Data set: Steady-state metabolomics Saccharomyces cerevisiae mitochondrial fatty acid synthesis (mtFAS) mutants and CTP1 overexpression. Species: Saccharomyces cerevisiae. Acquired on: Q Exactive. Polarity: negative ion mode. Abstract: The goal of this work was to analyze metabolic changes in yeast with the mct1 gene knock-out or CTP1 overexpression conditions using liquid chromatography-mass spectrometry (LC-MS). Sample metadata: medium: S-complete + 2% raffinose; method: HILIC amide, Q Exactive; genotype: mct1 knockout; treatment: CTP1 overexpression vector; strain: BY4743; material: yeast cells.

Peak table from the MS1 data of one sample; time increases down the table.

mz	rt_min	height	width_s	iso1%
82.030	7.65	1.4e6	4	-
111.020	7.66	5.5e6	4	-
113.036	7.66	3.0e6	3	-
248.078	7.68	3.1e6	11	-
129.033	7.68	2.1e6	4	-
73.029	7.68	1.9e6	18	-
128.032	7.69	5.8e6	2	-
216.036	7.70	2.0e6	18	-
113.036	7.71	2.3e6	6	-
106.041	7.73	1.4e6	1	-
199.044	7.74	1.8e6	3	-
217.030	7.74	1.0e7	27	-
111.020	7.74	5.6e6	2	-
242.052	7.74	1.3e6	13	-
85.030	7.75	5.6e6	2	-
173.093	7.75	2.2e6	6	9
340.125	7.75	7.8e6	6	14
105.020	7.76	1.9e6	12	-
106.041	7.77	2.3e6	1	-
187.109	7.79	4.6e6	17	-
133.051	7.79	1.7e6	25	-
382.136	7.79	1.3e6	11	-
113.036	7.81	1.9e6	2	-
180.073	7.82	2.4e6	3	-
71.014	7.82	9.4e6	2	-
128.040	7.83	3.7e6	3	-
180.072	7.84	4.5e6	5	-
242.960	7.85	4.4e6	9	-
180.060	7.85	2.5e6	1	-
201.026	7.86	2.4e6	32	-
278.981	7.87	9.1e6	11	10
180.060	7.87	2.9e6	1	-
106.041	7.87	1.3e6	1	-
361.133	7.88	2.3e6	12	-
196.062	7.89	2.5e6	21	-
366.109	7.89	8.7e6	14	-
368.108	7.89	4.1e6	13	24
113.036	7.89	2.2e6	5	-
71.014	7.90	6.6e6	2	-
289.070	7.91	7.2e6	12	12
